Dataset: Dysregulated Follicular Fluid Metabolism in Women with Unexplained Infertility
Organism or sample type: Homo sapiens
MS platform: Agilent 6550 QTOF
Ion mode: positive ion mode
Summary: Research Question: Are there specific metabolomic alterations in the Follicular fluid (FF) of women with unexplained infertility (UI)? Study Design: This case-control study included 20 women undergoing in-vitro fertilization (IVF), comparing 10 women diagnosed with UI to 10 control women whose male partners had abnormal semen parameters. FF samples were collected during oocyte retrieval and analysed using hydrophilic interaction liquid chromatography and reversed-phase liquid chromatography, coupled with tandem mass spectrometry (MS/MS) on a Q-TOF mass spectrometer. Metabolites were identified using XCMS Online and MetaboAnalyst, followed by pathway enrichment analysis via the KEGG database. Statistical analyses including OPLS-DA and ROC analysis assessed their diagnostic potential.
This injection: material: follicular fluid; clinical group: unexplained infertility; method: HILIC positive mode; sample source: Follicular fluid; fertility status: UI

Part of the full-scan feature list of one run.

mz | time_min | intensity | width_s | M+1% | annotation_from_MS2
440.4058 | 1.03 | 2.6e4 | 10 | - |
468.4368 | 1.03 | 1.9e4 | 7 | - |
716.5594 | 1.03 | 1.6e4 | 7 | - |
772.6066 | 1.03 | 1.3e4 | 10 | - |
290.2809 | 1.03 | 1.3e4 | 10 | - |
615.4475 | 1.03 | 1.2e4 | 15 | - |
376.2589 | 1.07 | 1.1e7 | 12 | 32 |
393.2837 | 1.07 | 1.4e6 | 10 | 22 |
678.4748 | 1.07 | 4.4e5 | 10 | 34 |
634.4488 | 1.07 | 4.2e5 | 10 | 32 |
722.5010 | 1.07 | 4.0e5 | 10 | 36 |
434.3099 | 1.07 | 3.7e5 | 10 | 24 |
398.2388 | 1.07 | 3.5e5 | 10 | 19 |
590.4226 | 1.07 | 3.3e5 | 10 | 28 |
766.5270 | 1.07 | 3.1e5 | 10 | 39 |
546.3963 | 1.07 | 1.8e5 | 10 | 28 |
984.5264 | 1.07 | 1.5e5 | 8 | - |
854.5780 | 1.07 | 1.2e5 | 10 | 41 |
315.2294 | 1.07 | 1.2e5 | 10 | - |
414.2123 | 1.07 | 1.1e5 | 12 | - |
292.1996 | 1.07 | 8.5e4 | 8 | - |
752.5095 | 1.07 | 7.9e4 | 10 | 28 |
502.3698 | 1.07 | 7.8e4 | 10 | - |
599.3853 | 1.07 | 6.4e4 | 15 | - |
869.8114 | 1.07 | 5.7e4 | 10 | - |
620.4314 | 1.07 | 4.3e4 | 10 | 34 |
576.4053 | 1.07 | 3.9e4 | 10 | 35 |
708.4838 | 1.07 | 3.5e4 | 10 | 34 |
532.3791 | 1.07 | 2.7e4 | 15 | - |
658.4703 | 1.07 | 2.7e4 | 10 | 44 |
458.3429 | 1.07 | 2.4e4 | 10 | - |
600.4629 | 1.07 | 2.2e4 | 15 | - |
841.7792 | 1.07 | 2.0e4 | 10 | - |
556.4369 | 1.07 | 2.0e4 | 15 | - |
692.4873 | 1.07 | 1.9e4 | 10 | - |
644.4882 | 1.07 | 1.9e4 | 15 | - |
227.1985 | 1.07 | 1.9e4 | 10 | - |
512.4111 | 1.07 | 1.9e4 | 10 | - |
796.5339 | 1.07 | 1.6e4 | 10 | - |
688.5140 | 1.07 | 1.4e4 | 10 | - |
468.3851 | 1.07 | 1.3e4 | 15 | - |
609.2772 | 1.11 | 3.0e6 | 10 | 34 | Reserpine, C33H40N2O9 [M+H]+
316.2102 | 1.11 | 3.3e5 | 12 | 15 |
577.5145 | 1.11 | 1.6e5 | 17 | - |
902.8088 | 1.11 | 1.5e5 | 17 | 47 |
119.0844 | 1.11 | 1.1e5 | 8 | - |
191.1777 | 1.11 | 7.2e4 | 10 | - |
279.0911 | 1.11 | 6.6e4 | 8 | - |
238.0973 | 1.11 | 5.7e4 | 10 | - |
135.1154 | 1.11 | 4.7e4 | 10 | - |
895.7101 | 1.11 | 3.1e4 | 8 | - |
331.2238 | 1.11 | 2.9e4 | 8 | - |
341.2655 | 1.11 | 2.5e4 | 10 | 29 |
286.1412 | 1.11 | 2.4e4 | 19 | - |
115.0528 | 1.11 | 2.4e4 | 10 | - |
472.3077 | 1.11 | 2.3e4 | 10 | - |
151.0949 | 1.11 | 2.2e4 | 10 | - |
209.1881 | 1.11 | 2.0e4 | 10 | - |
488.3515 | 1.11 | 1.4e4 | 12 | - |
317.2405 | 1.11 | 1.2e4 | 17 | - |
420.3281 | 1.11 | 1.2e4 | 10 | - |
415.2096 | 1.15 | 4.6e5 | 12 | 24 |
274.2720 | 1.15 | 1.6e5 | 8 | - |
105.0688 | 1.15 | 1.1e5 | 8 | - |
850.7775 | 1.15 | 1.1e5 | 17 | 48 |
564.3547 | 1.15 | 3.7e4 | 8 | - |
520.3286 | 1.15 | 3.6e4 | 8 | - |
476.3028 | 1.15 | 3.3e4 | 8 | - |
432.2757 | 1.15 | 2.4e4 | 8 | - |
270.3124 | 1.15 | 1.6e4 | 17 | - |
388.2516 | 1.15 | 1.3e4 | 25 | - |
487.3594 | 1.15 | 1.3e4 | 14 | - |
758.5659 | 1.25 | 6.2e6 | 20 | 47 |
784.5803 | 1.25 | 2.1e6 | 20 | 43 |
782.5654 | 1.25 | 1.7e6 | 20 | 46 |
762.5890 | 1.25 | 2.0e5 | 20 | - |
734.5643 | 1.25 | 1.4e5 | 17 | 36 |
756.5488 | 1.25 | 8.9e4 | 17 | - |
742.5686 | 1.25 | 8.8e4 | 22 | 39 | PC O-34:3, C42H80NO7P [M+H]+
732.5479 | 1.25 | 5.5e4 | 20 | 41 |
771.6041 | 1.25 | 2.9e4 | 22 | - |
730.5322 | 1.25 | 2.6e4 | 17 | 43 | PC 32:2, C40H76NO8P [M+H]+
706.5323 | 1.25 | 1.9e4 | 20 | 41 | PC 30:0, C38H76NO8P [M+H]+
718.5711 | 1.25 | 1.2e4 | 14 | 42 | PC O-32:1, C40H80NO7P [M+H]+
780.5474 | 1.35 | 1.2e5 | 17 | 43 | C42H80NNaO8P+
796.5201 | 1.35 | 4.9e4 | 84 | 40 |
804.5446 | 1.35 | 2.0e4 | 77 | - |
798.5316 | 1.35 | 1.7e4 | 58 | 36 |
822.5328 | 1.35 | 1.4e4 | 80 | 46 |
185.1269 | 1.35 | 1.3e4 | 14 | - |
340.2568 | 1.39 | 9.1e4 | 21 | 19 |
453.3401 | 1.39 | 7.7e4 | 31 | 23 | C24H45N4O4+
603.5293 | 1.39 | 7.2e4 | 17 | 35 |
878.8050 | 1.39 | 7.0e4 | 21 | 27 |
904.8231 | 1.39 | 4.6e4 | 23 | 45 |
551.4980 | 1.39 | 2.5e4 | 17 | - |
824.5488 | 1.39 | 2.3e4 | 84 | 40 |
227.1734 | 1.39 | 1.8e4 | 17 | - |
579.5247 | 1.39 | 1.3e4 | 21 | - |
852.7865 | 1.39 | 1.2e4 | 21 | - |
